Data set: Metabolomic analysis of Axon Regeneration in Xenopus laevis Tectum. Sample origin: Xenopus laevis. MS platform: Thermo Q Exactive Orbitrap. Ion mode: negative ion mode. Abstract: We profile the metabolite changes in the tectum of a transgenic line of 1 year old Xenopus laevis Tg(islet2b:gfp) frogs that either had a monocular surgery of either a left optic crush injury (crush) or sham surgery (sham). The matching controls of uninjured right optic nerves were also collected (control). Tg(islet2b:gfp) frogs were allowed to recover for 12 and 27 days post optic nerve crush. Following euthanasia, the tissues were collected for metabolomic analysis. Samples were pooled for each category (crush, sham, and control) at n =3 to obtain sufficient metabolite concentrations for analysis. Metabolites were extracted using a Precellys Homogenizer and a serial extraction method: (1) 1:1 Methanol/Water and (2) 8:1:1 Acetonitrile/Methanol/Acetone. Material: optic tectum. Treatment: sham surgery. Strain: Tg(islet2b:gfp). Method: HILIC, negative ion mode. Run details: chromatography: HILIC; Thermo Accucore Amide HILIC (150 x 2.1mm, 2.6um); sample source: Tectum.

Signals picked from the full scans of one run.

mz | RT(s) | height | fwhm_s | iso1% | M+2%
87.7278 | 7 | 7.2e3 | 7 | - | -
134.8639 | 8 | 2.6e5 | 4 | - | -
136.8621 | 8 | 1.2e5 | 6 | - | -
155.8733 | 8 | 8.6e4 | 5 | - | -
136.8610 | 8 | 4.3e4 | 6 | - | -
138.8592 | 8 | 1.8e4 | 5 | - | -
172.0838 | 9 | 2.8e4 | 9 | - | -
220.8140 | 9 | 2.2e4 | 5 | - | -
187.8605 | 9 | 1.6e4 | 4 | - | -
172.8672 | 9 | 9.4e3 | 7 | - | -
134.8644 | 10 | 1.7e5 | 5 | - | -
162.8382 | 10 | 1.4e5 | 5 | 3 | 34
186.1031 | 10 | 9.4e4 | 4 | - | -
68.9944 | 10 | 6.1e4 | 9 | - | -
138.0046 | 10 | 3.7e4 | 12 | - | -
172.0832 | 10 | 2.6e4 | 9 | - | -
135.9700 | 10 | 2.4e4 | 4 | - | -
170.8702 | 10 | 1.9e4 | 5 | - | -
235.9260 | 10 | 1.9e4 | 5 | - | -
180.8990 | 10 | 1.6e4 | 7 | - | -
181.8368 | 10 | 9.0e3 | 8 | - | -
189.8575 | 10 | 8.4e3 | 4 | - | -
256.8220 | 10 | 7.4e3 | 5 | - | -
178.9767 | 11 | 1.3e5 | 14 | 4 | -
352.0729 | 11 | 3.1e4 | 16 | 14 | -
195.8048 | 11 | 8.1e3 | 12 | - | -
419.2208 | 11 | 6.7e3 | 15 | - | -
99.9246 | 14 | 1.4e5 | 4 | - | -
145.9227 | 14 | 9.1e4 | 6 | - | -
162.8382 | 14 | 7.0e4 | 4 | - | -
176.9126 | 14 | 6.1e4 | 17 | - | -
105.9593 | 14 | 5.1e4 | 10 | - | -
135.8938 | 14 | 4.3e4 | 3 | - | -
194.9882 | 14 | 3.6e4 | 32 | - | -
181.8887 | 14 | 2.7e4 | 4 | - | -
132.8992 | 14 | 1.9e4 | 5 | - | -
156.0558 | 14 | 1.5e4 | 7 | - | -
158.9231 | 14 | 1.1e4 | 19 | - | -
177.9128 | 14 | 7.7e3 | 5 | - | -
152.8857 | 15 | 1.0e5 | 13 | - | -
151.8888 | 15 | 3.8e4 | 30 | 7 | -
323.9851 | 15 | 9.0e3 | 24 | - | -
199.7995 | 17 | 6.0e3 | 6 | - | -
257.8194 | 21 | 1.2e5 | 5 | - | -
255.8223 | 21 | 1.2e5 | 4 | - | -
132.9225 | 21 | 1.2e5 | 5 | - | -
162.8382 | 21 | 1.1e5 | 4 | - | -
198.8080 | 21 | 8.5e4 | 5 | - | -
180.9725 | 21 | 4.9e4 | 4 | - | -
128.9586 | 21 | 4.7e4 | 4 | - | -
68.9944 | 21 | 4.5e4 | 6 | - | -
132.8992 | 21 | 3.3e4 | 4 | - | -
135.9700 | 21 | 3.1e4 | 7 | - | -
145.9304 | 21 | 2.9e4 | 10 | - | -
248.9606 | 21 | 2.9e4 | 4 | - | -
137.0082 | 21 | 2.9e4 | 4 | - | -
137.8909 | 21 | 2.8e4 | 10 | - | -
190.9280 | 21 | 2.3e4 | 5 | - | -
309.9874 | 21 | 2.3e4 | 4 | - | -
295.7363 | 21 | 2.1e4 | 5 | - | -
129.9748 | 21 | 1.9e4 | 4 | - | -
187.9262 | 21 | 1.8e4 | 10 | - | -
467.7159 | 21 | 1.6e4 | 4 | - | -
195.8054 | 21 | 1.6e4 | 7 | - | -
180.8990 | 21 | 1.6e4 | 4 | - | -
100.9323 | 21 | 1.5e4 | 10 | - | -
133.9227 | 21 | 1.4e4 | 10 | - | -
163.8966 | 21 | 1.4e4 | 4 | - | -
102.9557 | 21 | 1.3e4 | 4 | - | -
172.8419 | 21 | 1.3e4 | 4 | - | -
316.9482 | 21 | 1.1e4 | 7 | - | -
196.9466 | 21 | 1.0e4 | 5 | - | -
199.7995 | 21 | 8.8e3 | 4 | - | -
131.0352 | 21 | 8.2e3 | 6 | - | -
258.8191 | 21 | 8.1e3 | 10 | - | -
216.8536 | 21 | 8.0e3 | 4 | - | -
161.8415 | 21 | 7.5e3 | 6 | - | -
144.9191 | 21 | 7.4e3 | 8 | - | -
221.9028 | 21 | 7.0e3 | 5 | - | -
115.0026 | 21 | 6.1e3 | 5 | - | -
172.0959 | 21 | 6.1e3 | 6 | - | -
217.8653 | 21 | 5.6e3 | 9 | - | -
288.0878 | 21 | 5.6e3 | 9 | - | -
243.9680 | 21 | 5.3e3 | 5 | - | -
189.9206 | 22 | 2.6e5 | 7 | 4 | -
186.1031 | 22 | 1.3e5 | 5 | - | -
131.9146 | 22 | 7.6e4 | 15 | - | -
142.9281 | 22 | 6.8e4 | 5 | - | -
307.9904 | 22 | 5.9e4 | 5 | - | -
146.9210 | 22 | 5.1e4 | 10 | - | -
172.0833 | 22 | 4.1e4 | 7 | - | -
156.0559 | 22 | 2.5e4 | 4 | - | -
145.9258 | 22 | 1.8e4 | 4 | - | -
212.9105 | 22 | 1.7e4 | 6 | - | -
173.8569 | 22 | 1.2e4 | 4 | - | -
368.0842 | 22 | 1.0e4 | 4 | - | -
789.4915 | 22 | 1.0e4 | 5 | - | -
308.1715 | 22 | 8.2e3 | 4 | - | -
636.3696 | 22 | 6.8e3 | 5 | - | -
87.7236 | 22 | 6.3e3 | 4 | - | -
